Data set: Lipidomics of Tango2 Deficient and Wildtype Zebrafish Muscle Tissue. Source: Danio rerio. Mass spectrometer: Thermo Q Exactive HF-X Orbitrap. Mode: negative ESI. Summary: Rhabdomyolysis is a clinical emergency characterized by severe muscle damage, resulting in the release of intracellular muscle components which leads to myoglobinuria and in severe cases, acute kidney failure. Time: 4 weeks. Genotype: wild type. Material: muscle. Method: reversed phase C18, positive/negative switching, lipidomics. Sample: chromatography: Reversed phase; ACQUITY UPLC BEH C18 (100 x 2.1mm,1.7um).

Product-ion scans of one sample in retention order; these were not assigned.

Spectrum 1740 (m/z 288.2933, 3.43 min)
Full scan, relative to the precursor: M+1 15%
Large (above 15% of base peak):
288.293
Small (below 15%):
160.841,240.989,267.994,268.986

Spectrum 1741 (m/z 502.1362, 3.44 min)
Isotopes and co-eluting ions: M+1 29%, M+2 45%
Large (above 15% of base peak):
125.872,126.880,429.106
Small (below 15%):
108.956,137.876,141.867,155.883,157.863,159.879,160.842,168.892,178.034

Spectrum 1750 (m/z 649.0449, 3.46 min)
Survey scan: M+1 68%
Large (above 15% of base peak):
435.023,649.046
Small (below 15%):
213.015,246.199,298.018,367.020,455.533,521.027,580.049,608.674,629.034

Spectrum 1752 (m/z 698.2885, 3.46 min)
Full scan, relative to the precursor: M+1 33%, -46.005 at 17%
Large (above 15% of base peak):
61.987,217.121,217.147
Small (below 15%):
60.900,162.966,586.386

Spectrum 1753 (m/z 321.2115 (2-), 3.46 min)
Large (above 15% of base peak):
96.959,321.211
Small (below 15%):
60.646,148.952,217.109,217.136,252.989,254.985,272.997,280.984,300.987,301.700

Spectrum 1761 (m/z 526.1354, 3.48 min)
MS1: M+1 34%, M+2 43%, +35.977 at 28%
Large (above 15% of base peak):
125.873,126.880,453.107
Small (below 15%):
60.921,64.013,141.867,141.897,155.883,157.862,162.836,168.891,301.705,526.129

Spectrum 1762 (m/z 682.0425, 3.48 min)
Large (above 15% of base peak):
78.958,219.118,453.034
Small (below 15%):
183.102,213.015,285.127,483.515,653.301,654.302,682.042

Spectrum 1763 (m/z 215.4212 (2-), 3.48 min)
Large (above 15% of base peak):
125.872,157.862,194.987
Small (below 15%):
60.626,122.894,126.880,128.995,153.128,159.042,166.992,170.871,182.859,195.006,217.535

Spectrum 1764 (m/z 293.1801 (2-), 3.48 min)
Large (above 15% of base peak):
96.959,293.180
Small (below 15%):
219.116,219.142,244.983,252.988,264.987,272.997

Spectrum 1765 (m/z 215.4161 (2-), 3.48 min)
Large (above 15% of base peak):
125.872,157.862,194.988
Small (below 15%):
60.565,126.880,128.995,153.128,166.992,170.871,182.860,195.007,197.118,219.105,219.130

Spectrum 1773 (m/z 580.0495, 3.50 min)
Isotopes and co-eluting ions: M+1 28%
Large (above 15% of base peak):
580.050
Small (below 15%):
60.924,78.958,103.905,118.924,125.872,215.066,215.092,301.708,347.031,367.035,491.048,559.036,560.045

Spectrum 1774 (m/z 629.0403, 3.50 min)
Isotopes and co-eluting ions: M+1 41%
Large (above 15% of base peak):
629.040
Small (below 15%):
56.930,219.132,243.036,258.033,501.024,519.816,557.423

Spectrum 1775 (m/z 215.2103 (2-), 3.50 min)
Large (above 15% of base peak):
125.872,157.863,194.987
Small (below 15%):
60.566,116.995,126.880,128.995,153.128,159.042,166.992,182.858,195.006,197.118,219.140

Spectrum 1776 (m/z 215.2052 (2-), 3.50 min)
Large (above 15% of base peak):
125.872,157.863,166.992,194.987
Small (below 15%):
122.894,126.880,128.995,153.127,159.042,182.859,195.007,197.117,219.109,219.146

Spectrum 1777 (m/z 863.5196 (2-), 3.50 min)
Large (above 15% of base peak):
435.019,580.052,702.155,1448.809

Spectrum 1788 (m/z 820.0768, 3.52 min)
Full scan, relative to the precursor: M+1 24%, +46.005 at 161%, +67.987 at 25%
Large (above 15% of base peak):
60.919,60.922,119.893,151.840,339.971,347.226,380.344,411.914,701.725,820.084

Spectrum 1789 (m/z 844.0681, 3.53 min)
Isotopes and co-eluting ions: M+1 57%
Large (above 15% of base peak):
60.916,69.037,145.099,279.917,428.433,701.781

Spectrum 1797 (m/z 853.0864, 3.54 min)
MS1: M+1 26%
Large (above 15% of base peak):
71.883,128.862,219.030,853.099

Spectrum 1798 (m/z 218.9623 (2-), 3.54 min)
Large (above 15% of base peak):
129.866,132.990,154.992,160.843,170.987,174.989,175.038,178.992,190.991,198.982,198.999,201.835,202.887
Small (below 15%):
186.888

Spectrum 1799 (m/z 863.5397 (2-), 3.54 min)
Large (above 15% of base peak):
217.731,367.017,435.020,629.041,649.047,650.051

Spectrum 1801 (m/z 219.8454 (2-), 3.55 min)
Large (above 15% of base peak):
219.845
Small (below 15%):
60.570,129.867,143.898,159.894,160.842,161.856,181.896,184.877,201.835,201.880,202.887

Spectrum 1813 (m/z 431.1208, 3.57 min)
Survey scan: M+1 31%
Large (above 15% of base peak):
127.870,128.877,173.058,199.037,215.985,231.075
Small (below 15%):
57.008,78.958,159.859,171.057,216.011,231.010,390.991,411.005

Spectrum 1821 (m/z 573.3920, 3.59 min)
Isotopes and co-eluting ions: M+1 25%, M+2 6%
Large (above 15% of base peak):
288.293,513.368
Small (below 15%):
60.922,78.958,152.996,224.070,287.286

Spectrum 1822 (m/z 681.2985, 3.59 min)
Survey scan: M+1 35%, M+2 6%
Large (above 15% of base peak):
78.958,143.011,213.015,285.126,452.039,453.033,653.299,681.298
Small (below 15%):
92.995,266.819,299.718,342.876,447.127,551.158

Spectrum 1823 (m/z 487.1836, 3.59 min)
Large (above 15% of base peak):
73.040,259.107,288.293,289.297,290.299,487.183
Small (below 15%):
78.958,85.040,140.011,173.058,196.038,197.041,198.042,214.048

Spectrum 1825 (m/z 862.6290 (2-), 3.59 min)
Large (above 15% of base peak):
60.917,72.549,73.490,107.867,145.280,213.015,266.817,301.703,367.017,702.605,851.424,876.287

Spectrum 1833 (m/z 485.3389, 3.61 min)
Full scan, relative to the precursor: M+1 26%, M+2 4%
Large (above 15% of base peak):
288.293
Small (below 15%):
78.958,140.011,196.037,214.048,485.340

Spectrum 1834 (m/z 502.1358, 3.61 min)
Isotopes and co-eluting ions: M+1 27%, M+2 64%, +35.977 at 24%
Large (above 15% of base peak):
125.872,126.880,429.106
Small (below 15%):
141.867,155.884,157.863,159.879,168.891,197.894,502.134

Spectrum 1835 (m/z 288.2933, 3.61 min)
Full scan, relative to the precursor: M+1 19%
Large (above 15% of base peak):
288.293
Small (below 15%):
160.841,215.777,268.984

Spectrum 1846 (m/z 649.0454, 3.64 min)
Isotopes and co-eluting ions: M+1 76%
Large (above 15% of base peak):
435.024,649.046
Small (below 15%):
61.900,101.850,213.014,327.006,347.011,434.027,580.047,629.032

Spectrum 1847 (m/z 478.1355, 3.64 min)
Large (above 15% of base peak):
281.249,405.106
Small (below 15%):
78.958,125.872,126.880,140.011,141.868,157.862,196.038,214.048

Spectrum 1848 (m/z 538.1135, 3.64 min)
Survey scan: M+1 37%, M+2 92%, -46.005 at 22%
Large (above 15% of base peak):
125.872,126.880,196.037,288.293,429.106
Small (below 15%):
60.920,60.923,78.958,102.057,141.867,155.883,289.297,418.245

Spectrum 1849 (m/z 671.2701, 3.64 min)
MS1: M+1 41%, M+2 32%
Large (above 15% of base peak):
60.916,60.919,206.914,385.322

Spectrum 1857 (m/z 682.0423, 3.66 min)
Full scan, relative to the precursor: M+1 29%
Large (above 15% of base peak):
78.958,143.011,213.014,453.034,682.043
Small (below 15%):
82.000,160.812,229.009,239.011,253.059,376.376,407.034,650.050

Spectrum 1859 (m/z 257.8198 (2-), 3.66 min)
Large (above 15% of base peak):
219.846,221.842
Small (below 15%):
216.028,257.820

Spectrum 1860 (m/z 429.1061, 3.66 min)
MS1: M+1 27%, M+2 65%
Large (above 15% of base peak):
125.872,126.880,429.106
Small (below 15%):
127.870,128.877,148.909,157.863,201.071,218.958,273.812,388.994,408.989

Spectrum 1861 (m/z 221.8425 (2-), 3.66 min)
Large (above 15% of base peak):
221.842
Small (below 15%):
121.029,123.901,154.992,161.893,162.839,176.837,184.876,186.873,202.887,203.832,203.876,204.883,218.936

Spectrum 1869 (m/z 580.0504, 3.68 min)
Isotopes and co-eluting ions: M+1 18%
Large (above 15% of base peak):
580.050
Small (below 15%):
60.923,60.926,78.958,164.835,215.069,215.096,339.183,367.037,478.229,491.043,540.033,559.034,560.042

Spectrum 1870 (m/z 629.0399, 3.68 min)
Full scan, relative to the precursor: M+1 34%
Large (above 15% of base peak):
629.040
Small (below 15%):
60.923,66.962,78.958,139.881,162.837,215.025,215.054,215.090,215.120,371.911,416.028,559.035,609.039

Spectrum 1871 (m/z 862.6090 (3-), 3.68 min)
Large (above 15% of base peak):
301.707

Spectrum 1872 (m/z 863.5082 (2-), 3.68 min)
Large (above 15% of base peak):
60.632,60.635,69.728,82.474,107.312,171.314,196.694,213.014,216.624,217.401,217.427,238.559,254.262,258.928

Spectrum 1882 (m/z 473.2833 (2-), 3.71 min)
Large (above 15% of base peak):
473.284
Small (below 15%):
60.922,104.820,125.872,127.869,160.841,205.159,215.498,261.490,282.022,301.660,392.984,452.999,475.667

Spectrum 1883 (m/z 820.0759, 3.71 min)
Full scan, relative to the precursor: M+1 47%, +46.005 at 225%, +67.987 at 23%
Large (above 15% of base peak):
60.922,820.080
Small (below 15%):
60.919,234.015,269.032,456.223,466.510

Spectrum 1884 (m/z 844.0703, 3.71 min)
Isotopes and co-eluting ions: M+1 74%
Large (above 15% of base peak):
215.957,215.983
Small (below 15%):
63.078,149.894,268.072,502.532

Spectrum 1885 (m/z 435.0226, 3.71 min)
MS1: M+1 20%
Large (above 15% of base peak):
435.023
Small (below 15%):
215.957,215.982,327.007,347.011,354.985,367.014,374.990,395.001,415.015

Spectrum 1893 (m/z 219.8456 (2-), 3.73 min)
Large (above 15% of base peak):
219.846
Small (below 15%):
129.867,159.893,160.842,161.857,184.876,201.835,201.880,202.887

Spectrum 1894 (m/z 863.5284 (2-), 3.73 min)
Large (above 15% of base peak):
186.254,218.188,328.058,367.018,435.019,580.050,649.029

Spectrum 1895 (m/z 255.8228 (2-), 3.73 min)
Large (above 15% of base peak):
219.846
Small (below 15%):
215.313

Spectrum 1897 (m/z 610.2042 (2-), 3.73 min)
Large (above 15% of base peak):
60.906,78.958,200.882,215.104,215.130,256.909,262.873,381.135,574.225
Small (below 15%):
51.294,229.907,242.894,284.925,501.197

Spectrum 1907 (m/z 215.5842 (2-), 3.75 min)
Large (above 15% of base peak):
125.872,157.863
Small (below 15%):
60.920,122.894,126.880,128.995,166.992,170.871,182.859,194.987

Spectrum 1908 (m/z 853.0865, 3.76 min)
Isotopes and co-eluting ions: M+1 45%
Large (above 15% of base peak):
219.123,349.333,450.081,452.707,853.085

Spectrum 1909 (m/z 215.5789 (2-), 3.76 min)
Large (above 15% of base peak):
125.873,157.863
Small (below 15%):
122.893,126.880,128.995,153.127,166.992,170.871,182.859,194.988,219.102

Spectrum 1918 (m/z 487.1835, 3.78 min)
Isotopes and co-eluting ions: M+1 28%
Large (above 15% of base peak):
73.040,259.107,288.293,289.297,290.300,487.183
Small (below 15%):
78.958,85.040,173.057,184.950,196.038,197.041,219.124,301.115

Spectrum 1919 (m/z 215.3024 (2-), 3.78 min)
Large (above 15% of base peak):
125.872,157.863
Small (below 15%):
122.894,126.880,127.870,128.995,159.043,166.992,170.871,182.860,194.987,195.007,197.119,219.136

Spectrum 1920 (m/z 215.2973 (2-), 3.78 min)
Large (above 15% of base peak):
125.872,157.863
Small (below 15%):
60.761,122.894,126.881,128.995,153.129,166.992,170.870,182.860,186.897,194.987,195.006,197.119

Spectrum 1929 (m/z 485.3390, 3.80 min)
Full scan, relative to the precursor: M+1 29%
Large (above 15% of base peak):
288.293
Small (below 15%):
78.958,140.011,196.038,214.049,215.769,215.795,485.342

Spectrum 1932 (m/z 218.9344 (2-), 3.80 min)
Large (above 15% of base peak):
129.866,160.842,170.987,174.990,178.993,184.877,198.982,199.000,201.835,202.887
Small (below 15%):
127.869,175.037,190.993,201.880

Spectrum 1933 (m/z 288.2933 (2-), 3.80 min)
Large (above 15% of base peak):
288.293
Small (below 15%):
51.609,60.620,64.531,70.840,160.841,200.998,217.602,221.593,240.990,268.983,273.513,280.982

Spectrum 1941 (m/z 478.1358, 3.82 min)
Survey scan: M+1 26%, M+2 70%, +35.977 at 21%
Large (above 15% of base peak):
125.872,126.880,281.249,405.106
Small (below 15%):
78.958,141.868,155.883,157.862,159.878,168.891,196.038,478.136

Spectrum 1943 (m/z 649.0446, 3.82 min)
Large (above 15% of base peak):
435.023,649.046
Small (below 15%):
174.871,213.015,219.114,219.138,327.006,347.010,387.025,434.023,580.050,629.041
